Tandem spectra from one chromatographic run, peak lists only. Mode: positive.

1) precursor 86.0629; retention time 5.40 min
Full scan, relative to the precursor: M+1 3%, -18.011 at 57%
41.041, 83.9
42.037, 25.1
43.020, 12.5
44.048, 12.5
47.069, 10.7
52.078, 10.7
53.934, 10.7
56.053, 25.1
57.055, 10.7
57.896, 10.7
58.066, 25.1
62.061, 10.7
64.031, 10.7
65.020, 10.7
68.049, 100.0
68.905, 10.7
69.008, 25.1
70.045, 10.7
70.911, 10.7
72.081, 10.7
73.093, 25.1
86.066, 12.5

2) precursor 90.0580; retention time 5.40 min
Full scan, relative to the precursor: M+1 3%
44.051, 100.0

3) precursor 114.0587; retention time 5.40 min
41.040, 11.3
43.029, 7.6
44.050, 100.0
44.997, 7.6
68.052, 15.1

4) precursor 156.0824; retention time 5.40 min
44.050, 60.7
56.052, 9.5
58.066, 5.3
66.035, 5.3
68.052, 80.9
81.046, 8.8
82.055, 23.1
83.063, 59.2
86.064, 42.8
87.057, 7.1
90.057, 15.7
93.046, 56.7
95.063, 8.8
110.073, 100.0
111.091, 5.3

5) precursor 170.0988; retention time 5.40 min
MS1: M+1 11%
81.046, 4.7
83.063, 13.6
96.070, 6.6
109.079, 4.7
110.075, 100.0
124.090, 31.2

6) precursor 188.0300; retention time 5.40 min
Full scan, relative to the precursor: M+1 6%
54.987, 5.4
56.965, 8.1
71.954, 8.1
72.086, 8.1
81.998, 5.4
97.992, 5.4
98.979, 100.0
100.084, 8.1
110.077, 10.7
118.071, 5.4
124.089, 8.1
128.005, 5.4
152.086, 5.4
170.121, 10.7

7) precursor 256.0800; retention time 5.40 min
47.031, 33.3
51.042, 33.3
72.083, 33.3
78.042, 33.3
79.872, 33.3
80.029, 33.3
82.006, 33.3
85.028, 33.3
98.980, 66.7
100.082, 33.3
108.033, 33.3
109.021, 33.3
112.979, 33.3
118.881, 33.3
124.039, 100.0
145.811, 28.6
145.999, 28.6
158.960, 33.3
201.066, 33.3
210.046, 33.3
217.859, 33.3
247.100, 33.3

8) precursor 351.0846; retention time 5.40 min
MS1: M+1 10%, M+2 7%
75.087, 50.0
90.057, 50.0
119.087, 50.0
124.047, 50.0
211.053, 50.0
214.775, 42.8
216.988, 42.8
220.007, 50.0
220.754, 42.8
221.069, 42.8
221.820, 42.8
222.161, 42.8
222.927, 42.8
223.966, 42.8
227.228, 42.8
228.972, 42.8
229.132, 42.8
233.001, 42.8
233.265, 42.8
297.279, 50.0
333.186, 50.0
351.087, 100.0

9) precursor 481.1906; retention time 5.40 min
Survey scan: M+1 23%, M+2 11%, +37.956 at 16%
102.060, 18.5
104.108, 9.2
113.107, 9.2
116.902, 9.2
185.947, 9.2
201.102, 9.2
219.082, 9.2
260.125, 9.2
284.272, 18.5
303.158, 7.9
304.233, 7.9
350.121, 9.2
351.074, 9.2
362.167, 9.2
378.460, 9.2
384.130, 9.2
401.732, 9.2
407.148, 9.2
437.147, 18.5
464.150, 9.2
468.061, 9.2
481.189, 100.0

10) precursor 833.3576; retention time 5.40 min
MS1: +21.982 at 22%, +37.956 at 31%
60.059, 7.6
72.905, 7.6
273.084, 7.6
290.981, 7.6
317.822, 7.6
355.075, 7.6
356.076, 7.6
368.995, 7.6
395.981, 7.6
430.109, 7.6
446.321, 7.6
481.189, 7.6
516.898, 7.6
555.448, 7.6
642.695, 7.6
642.902, 7.6
665.764, 7.6
671.925, 7.6
718.373, 7.6
731.674, 7.6
773.270, 7.6
833.363, 100.0

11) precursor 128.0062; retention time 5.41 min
41.040, 21.4
42.057, 21.4
44.050, 25.0
45.070, 21.4
47.979, 21.4
51.914, 21.4
52.034, 25.0
55.056, 75.0
56.069, 21.4
56.967, 100.0
65.922, 21.4
66.908, 21.4
67.036, 21.4
67.952, 21.4
68.968, 21.4
69.894, 21.4
71.929, 21.4
82.067, 75.0
84.086, 25.0
86.064, 50.0
91.021, 25.0
96.923, 25.0

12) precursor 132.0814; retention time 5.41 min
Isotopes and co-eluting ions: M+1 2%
43.030, 30.3
44.050, 100.0
90.058, 6.1

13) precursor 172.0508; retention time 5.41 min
40.961, 81.9
43.031, 22.7
44.051, 88.6
56.965, 4.5
58.058, 9.0
68.051, 68.7
69.045, 6.8
72.059, 6.8
82.998, 6.8
86.061, 27.9
87.059, 11.3
90.057, 100.0
111.004, 4.5
113.075, 4.5
114.072, 9.0
126.101, 4.5
132.084, 9.0

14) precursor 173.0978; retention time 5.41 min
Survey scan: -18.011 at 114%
40.965, 25.0
42.036, 21.4
42.931, 21.4
44.035, 25.0
50.908, 21.4
58.065, 25.0
68.050, 75.0
70.065, 100.0
83.050, 50.0
84.040, 25.0
86.065, 100.0
110.014, 21.4
112.001, 25.0
113.027, 21.4
116.073, 75.0
116.860, 21.4
117.834, 21.4
118.071, 21.4
120.859, 21.4
128.054, 25.0
129.867, 25.0
159.169, 25.0

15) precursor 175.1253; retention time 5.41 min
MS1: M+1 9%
43.042, 4.6
60.057, 9.2
70.067, 100.0
71.055, 9.2
74.010, 4.6
84.042, 4.6
88.022, 9.2
100.022, 4.6
102.039, 9.2
112.021, 9.2
116.077, 4.6
127.043, 4.6
130.067, 4.6
132.045, 9.2
161.131, 4.6

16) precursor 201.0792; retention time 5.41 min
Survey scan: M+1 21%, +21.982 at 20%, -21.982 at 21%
44.050, 66.7
58.068, 66.7
64.941, 33.3
70.065, 100.0
82.999, 66.7
84.031, 33.3
98.982, 66.7
99.983, 33.3
108.891, 33.3
111.004, 66.7
112.026, 33.3
116.076, 33.3
119.075, 66.7
132.046, 33.3
132.962, 28.6
134.174, 28.6
137.020, 28.6
137.153, 33.3
137.904, 28.6
148.010, 33.3
155.054, 33.3
190.996, 33.3

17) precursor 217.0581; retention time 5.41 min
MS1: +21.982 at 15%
44.050, 14.5
45.034, 14.5
47.012, 7.3
54.985, 14.5
56.966, 60.1
59.049, 7.3
67.984, 7.3
70.067, 14.5
72.082, 7.3
72.962, 7.3
74.059, 21.8
81.999, 29.1
83.054, 7.3
84.918, 7.3
93.950, 7.3
97.992, 29.1
98.973, 29.1
101.060, 7.3
109.996, 21.8
116.074, 14.5
128.005, 100.0
155.073, 14.5

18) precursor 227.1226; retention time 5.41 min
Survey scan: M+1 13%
56.966, 16.1
70.071, 16.1
79.052, 8.1
82.003, 8.1
83.064, 16.1
83.975, 8.1
84.080, 40.4
93.046, 16.1
94.050, 8.1
95.062, 16.1
97.052, 8.1
98.980, 8.1
107.048, 8.1
110.075, 100.0
111.062, 8.1
120.992, 8.1
124.089, 40.4
128.007, 24.2
143.837, 8.1
144.947, 8.1
150.931, 8.1
162.092, 8.1

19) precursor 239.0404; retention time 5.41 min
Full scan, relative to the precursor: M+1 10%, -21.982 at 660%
44.041, 25.0
45.958, 25.0
56.049, 25.0
56.968, 25.0
72.070, 25.0
84.086, 50.0
88.928, 25.0
93.958, 25.0
98.980, 100.0
110.072, 25.0
124.089, 50.0
127.061, 25.0
154.030, 21.4
161.211, 21.4
161.922, 21.4
162.927, 21.4
165.070, 21.4
166.902, 21.4
167.924, 21.4
168.844, 21.4
189.088, 25.0
216.145, 25.0

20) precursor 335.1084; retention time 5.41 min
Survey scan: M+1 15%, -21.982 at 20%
44.048, 12.7
59.049, 12.7
86.998, 12.7
90.057, 12.7
93.123, 12.7
105.019, 12.7
111.952, 12.7
128.018, 12.7
130.024, 12.7
132.084, 92.7
133.084, 38.2
143.128, 12.7
144.134, 12.7
146.060, 12.7
172.182, 12.7
175.884, 12.7
179.816, 25.5
203.146, 38.2
204.156, 38.2
209.201, 12.7
211.952, 25.5
335.107, 100.0

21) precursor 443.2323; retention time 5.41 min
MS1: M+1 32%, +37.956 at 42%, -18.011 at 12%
40.960, 25.0
70.063, 25.0
86.098, 25.0
115.086, 25.0
116.076, 50.0
132.080, 50.0
137.990, 50.0
139.947, 25.0
152.831, 25.0
199.114, 25.0
208.154, 25.0
213.135, 100.0
215.111, 25.0
227.855, 25.0
243.291, 25.0
249.994, 25.0
264.145, 25.0
277.775, 25.0
283.065, 25.0
304.341, 25.0
306.133, 25.0
386.889, 50.0

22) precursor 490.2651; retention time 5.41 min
70.067, 50.0
160.826, 50.0
169.094, 50.0
171.117, 50.0
174.066, 50.0
186.181, 50.0
192.017, 100.0
213.118, 50.0
220.973, 50.0
228.843, 50.0
229.226, 50.0
230.129, 50.0
236.124, 50.0
237.006, 50.0
243.905, 50.0
256.257, 50.0
264.186, 50.0
272.156, 100.0
283.834, 50.0
285.147, 50.0
288.160, 50.0
463.862, 100.0

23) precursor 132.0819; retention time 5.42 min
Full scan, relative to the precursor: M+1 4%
43.031, 28.5
44.052, 100.0
90.059, 6.9

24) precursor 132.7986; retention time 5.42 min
43.030, 40.2
44.050, 100.0
45.054, 77.5
90.058, 12.9
91.061, 11.7

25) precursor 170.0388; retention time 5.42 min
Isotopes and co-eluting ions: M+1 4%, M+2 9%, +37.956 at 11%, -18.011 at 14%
44.051, 14.0
45.052, 18.7
54.033, 4.7
55.983, 9.3
56.969, 14.0
65.047, 4.7
67.013, 4.7
68.046, 4.7
69.046, 9.3
70.049, 4.7
72.039, 4.7
77.897, 4.7
83.063, 23.4
90.059, 9.3
91.058, 9.3
93.058, 14.0
96.073, 9.3
109.070, 9.3
110.075, 100.0
124.090, 33.7
128.073, 9.3
152.090, 9.3

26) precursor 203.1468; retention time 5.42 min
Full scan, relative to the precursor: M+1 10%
60.046, 4.8
72.083, 41.3
84.083, 100.0
114.095, 70.1
143.122, 23.6

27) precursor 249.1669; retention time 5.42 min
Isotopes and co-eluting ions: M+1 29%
58.064, 4.4
72.082, 5.3
84.084, 5.2
114.096, 4.4
118.089, 100.0
132.079, 6.3

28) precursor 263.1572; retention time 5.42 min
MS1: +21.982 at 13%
90.058, 33.4
132.082, 100.0

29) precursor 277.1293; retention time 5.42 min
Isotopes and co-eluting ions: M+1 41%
90.058, 25.2
132.082, 100.0

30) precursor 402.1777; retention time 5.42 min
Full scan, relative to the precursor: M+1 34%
44.054, 30.6
54.918, 7.6
69.041, 7.6
73.026, 7.6
90.058, 100.0
97.028, 15.3
98.978, 7.6
100.075, 7.6
128.007, 7.6
148.113, 7.6
176.944, 7.6
186.058, 7.6
223.115, 7.6
227.978, 7.6
235.778, 7.6
251.879, 6.6
255.270, 6.6
307.021, 7.6
315.683, 7.6
347.250, 7.6
362.791, 7.6
393.678, 7.6

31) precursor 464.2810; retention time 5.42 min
58.965, 2.5
90.059, 7.5
120.083, 7.5
132.079, 5.0
218.139, 5.0
230.124, 5.0
245.134, 7.5
259.162, 5.0
272.149, 10.1
287.158, 10.1
315.184, 5.0
332.999, 5.0
341.030, 7.5
343.031, 12.6
377.215, 5.0
394.224, 5.0
399.184, 5.0
407.255, 5.0
419.225, 10.1
439.964, 5.0
447.272, 5.0
464.277, 100.0

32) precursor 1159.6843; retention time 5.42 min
205.234, 14.2
281.978, 14.2
285.294, 14.2
292.681, 14.2
294.285, 14.2
302.184, 14.2
303.853, 14.2
429.185, 14.2
432.192, 14.2
446.416, 14.2
459.119, 14.2
460.861, 14.2
464.280, 56.7
497.222, 28.4
612.653, 28.4
801.616, 28.4
871.807, 28.4
923.234, 28.4
937.074, 28.4
949.077, 28.4
1054.775, 28.4
1159.689, 100.0

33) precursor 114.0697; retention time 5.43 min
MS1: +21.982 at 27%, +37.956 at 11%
41.041, 8.5
42.033, 4.2
43.035, 8.5
44.051, 100.0
65.977, 4.2
69.012, 4.2
72.059, 4.2
86.061, 4.2
91.074, 4.2
110.921, 4.2
112.007, 4.2

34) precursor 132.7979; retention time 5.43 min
43.030, 41.8
44.051, 100.0
45.054, 89.7
90.057, 7.1
91.061, 9.7

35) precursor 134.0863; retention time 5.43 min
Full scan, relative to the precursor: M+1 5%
43.029, 19.0
44.051, 100.0
45.052, 15.7
92.060, 6.9

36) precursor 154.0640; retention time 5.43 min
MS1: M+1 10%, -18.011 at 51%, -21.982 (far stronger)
40.026, 42.8
43.058, 42.8
45.972, 42.8
49.002, 42.8
52.009, 42.8
54.924, 42.8
56.000, 42.8
57.037, 50.0
59.048, 42.8
60.983, 42.8
62.056, 42.8
68.920, 50.0
90.125, 50.0
91.046, 50.0
94.068, 100.0
96.073, 50.0
104.884, 50.0
106.996, 100.0
112.062, 50.0
136.052, 50.0
137.067, 100.0
146.004, 50.0

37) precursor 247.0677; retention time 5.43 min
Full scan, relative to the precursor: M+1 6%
98.987, 100.0

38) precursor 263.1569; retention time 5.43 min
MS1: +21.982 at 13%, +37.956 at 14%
44.050, 4.4
90.058, 36.4
132.082, 100.0

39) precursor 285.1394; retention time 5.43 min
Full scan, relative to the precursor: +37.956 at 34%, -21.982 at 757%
90.058, 31.1
132.082, 100.0
136.051, 21.4

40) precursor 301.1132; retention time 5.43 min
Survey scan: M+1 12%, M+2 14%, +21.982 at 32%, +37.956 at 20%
54.062, 4.9
90.062, 4.9
114.062, 4.9
126.042, 14.8
132.080, 14.8
136.051, 57.5
136.937, 4.9
141.989, 4.9
147.972, 4.9
152.024, 100.0
153.017, 4.9
154.060, 14.8
170.036, 59.8
175.078, 4.9
194.038, 4.9
201.229, 4.9
205.861, 4.9
241.069, 9.9
242.071, 9.9
257.297, 4.9
265.094, 4.9
288.742, 4.9

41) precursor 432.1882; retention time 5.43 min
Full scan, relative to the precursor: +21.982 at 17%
152.026, 7.4
170.038, 100.0
265.083, 10.1
283.093, 8.9

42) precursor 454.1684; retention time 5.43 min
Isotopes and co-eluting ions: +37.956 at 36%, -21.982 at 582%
170.034, 32.9
192.023, 100.0
230.935, 8.0
237.066, 4.8
265.080, 6.4
279.085, 6.4
281.066, 8.0
305.089, 4.8
316.138, 4.8
323.082, 29.6
343.995, 4.8

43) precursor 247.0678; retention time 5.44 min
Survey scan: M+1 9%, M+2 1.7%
98.987, 100.0

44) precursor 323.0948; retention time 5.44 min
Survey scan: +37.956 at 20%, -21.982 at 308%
80.976, 7.7
98.987, 100.0
192.017, 7.7

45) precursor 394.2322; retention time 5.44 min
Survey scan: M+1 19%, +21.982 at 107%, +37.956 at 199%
90.057, 7.9
132.079, 100.0
209.102, 7.9
253.729, 15.7
254.917, 6.7
256.254, 6.7
257.130, 6.7
258.073, 6.7
260.088, 6.7
261.962, 6.7
262.779, 6.7
263.200, 7.9
264.097, 6.7
265.275, 6.7
266.255, 6.7
267.031, 6.7
268.111, 6.7
268.296, 6.7
269.077, 6.7
301.837, 7.9
322.393, 7.9
377.269, 7.9

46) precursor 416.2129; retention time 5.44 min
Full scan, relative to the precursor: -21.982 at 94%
136.052, 32.7
154.062, 100.0
170.033, 4.4
223.126, 8.5
250.000, 7.9
267.121, 6.7
306.032, 8.1

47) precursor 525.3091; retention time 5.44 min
132.082, 100.0
263.157, 31.9

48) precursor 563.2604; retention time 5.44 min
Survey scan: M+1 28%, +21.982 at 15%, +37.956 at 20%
132.080, 8.0
170.036, 100.0
263.157, 14.1
265.083, 6.9
283.096, 32.3
301.103, 53.6
378.149, 18.0
396.155, 18.7
414.167, 15.6
432.177, 9.9

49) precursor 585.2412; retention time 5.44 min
45.915, 5.4
48.965, 5.4
80.922, 5.4
140.103, 5.4
152.027, 5.4
170.036, 31.4
192.029, 10.8
223.256, 5.4
230.918, 5.4
232.195, 5.4
265.087, 10.8
283.091, 10.8
301.110, 27.0
322.981, 100.0
323.092, 79.3
361.993, 49.8
414.165, 10.8
432.177, 10.8
436.148, 16.2
454.056, 16.2
454.176, 16.2
493.056, 10.8

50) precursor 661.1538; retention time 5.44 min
70.958, 20.0
115.151, 20.0
118.040, 20.0
170.044, 20.0
179.825, 20.0
192.021, 20.0
197.137, 20.0
199.199, 20.0
207.995, 20.0
232.778, 20.0
240.925, 20.0
306.293, 20.0
322.986, 80.0
339.063, 60.0
361.999, 40.0
372.448, 20.0
390.399, 20.0
436.160, 20.0
452.111, 20.0
470.130, 40.0
492.120, 100.0
510.343, 40.0

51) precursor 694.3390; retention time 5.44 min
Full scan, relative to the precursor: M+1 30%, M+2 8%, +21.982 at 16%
170.040, 92.3
301.110, 100.0
378.143, 4.2
414.173, 6.8
432.186, 39.0
563.245, 4.2

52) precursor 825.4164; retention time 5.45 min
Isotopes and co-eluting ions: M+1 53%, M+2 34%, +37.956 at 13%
170.038, 9.7
301.113, 22.4
432.189, 100.0
563.262, 18.8

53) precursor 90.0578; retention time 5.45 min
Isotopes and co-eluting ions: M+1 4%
44.051, 100.0

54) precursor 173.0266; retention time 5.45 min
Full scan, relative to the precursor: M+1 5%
40.962, 22.7
44.051, 37.9
45.035, 7.6
48.912, 7.6
55.017, 7.6
57.960, 7.6
59.971, 7.6
64.926, 7.6
68.052, 7.6
69.059, 7.6
70.065, 100.0
78.944, 15.2
80.977, 37.9
83.051, 15.2
84.089, 7.6
86.064, 7.6
88.890, 7.6
98.987, 37.9
110.066, 7.6
112.015, 7.6
114.078, 7.6
116.071, 7.6

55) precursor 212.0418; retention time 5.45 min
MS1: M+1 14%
43.937, 9.9
44.060, 9.9
45.035, 19.7
52.002, 9.9
54.990, 9.9
56.966, 9.9
58.967, 9.9
70.047, 9.9
83.016, 9.9
86.058, 9.9
89.065, 19.7
98.976, 100.0
109.995, 9.9
111.037, 9.9
116.986, 9.9
120.131, 9.9
127.021, 9.9
127.862, 9.9
131.147, 9.9
132.079, 19.7
137.084, 9.9
152.015, 29.6

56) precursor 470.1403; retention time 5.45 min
132.082, 6.1
133.087, 6.1
165.967, 6.1
207.994, 100.0
297.047, 6.1
321.059, 12.2
339.063, 34.5
352.381, 6.1
416.106, 6.1

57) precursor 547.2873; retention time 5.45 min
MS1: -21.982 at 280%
132.084, 4.3
136.052, 5.4
154.065, 100.0
170.040, 13.4
267.121, 6.9
285.140, 58.1
306.022, 12.1
324.035, 7.9
362.170, 6.0
380.177, 7.3
398.087, 4.3
398.200, 5.4
416.198, 4.3

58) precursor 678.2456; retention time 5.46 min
154.062, 28.2
170.038, 13.7
285.140, 100.0
398.082, 6.2
416.098, 10.4
416.215, 17.2
529.150, 9.0
547.182, 13.3
547.297, 5.0

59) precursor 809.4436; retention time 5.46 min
84.083, 22.1
154.063, 4.7
170.033, 9.4
177.094, 4.7
189.206, 7.1
285.138, 25.9
314.177, 4.7
316.240, 4.7
364.326, 4.7
397.897, 4.7
416.212, 100.0
422.278, 4.7
452.016, 4.7
470.978, 4.7
514.718, 4.7
528.291, 4.7
547.290, 18.3
548.297, 4.7
569.295, 4.7
575.061, 4.7
596.073, 4.7
636.411, 4.7

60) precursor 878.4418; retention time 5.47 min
114.985, 2.4
132.085, 2.4
148.942, 2.4
158.834, 2.4
170.038, 3.6
195.979, 2.4
207.990, 2.4
235.244, 2.4
307.216, 2.4
313.099, 2.4
351.219, 2.4
381.438, 2.4
406.295, 2.4
484.849, 2.4
486.813, 2.4
491.472, 2.4
554.117, 2.4
575.249, 2.4
593.201, 2.4
607.495, 2.4
688.360, 4.7
878.438, 100.0

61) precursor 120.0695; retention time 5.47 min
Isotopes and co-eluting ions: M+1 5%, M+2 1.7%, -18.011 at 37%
56.051, 100.0
57.035, 14.7
74.063, 18.9

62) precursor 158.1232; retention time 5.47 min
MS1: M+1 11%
44.049, 4.5
56.050, 100.0
57.034, 25.0
58.068, 40.2
71.052, 4.5
72.081, 4.5
73.034, 4.5
74.060, 39.1
84.083, 49.3
85.092, 11.8
86.101, 4.5
95.048, 4.5
98.099, 6.0
116.076, 7.6
158.123, 67.2

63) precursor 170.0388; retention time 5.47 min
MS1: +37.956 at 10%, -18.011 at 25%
42.035, 6.6
56.052, 9.9
68.052, 13.2
72.084, 6.6
81.053, 6.6
82.058, 13.2
83.062, 48.4
84.083, 9.9
92.049, 6.6
93.058, 9.9
95.067, 6.6
96.070, 55.3
97.078, 13.2
110.073, 35.6
124.090, 100.0
125.072, 9.9
128.078, 6.6
135.077, 9.9
139.049, 6.6
153.078, 9.9

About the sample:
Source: Homo sapiens
MS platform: ABI Sciex 6600 TripleTOF
Run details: strain: MCF-7; genotype: YEATS9 knockdown; material: breast cancer cells; chromatography: Reversed phase; ACQUITY UPLC BEH Amide (100 x 2.1mm,1.7um); sample source: MCF-7 cell
Project: Untargeted metabolomic profile in control and YEATS4 knockdown MCF-7 cells
Repository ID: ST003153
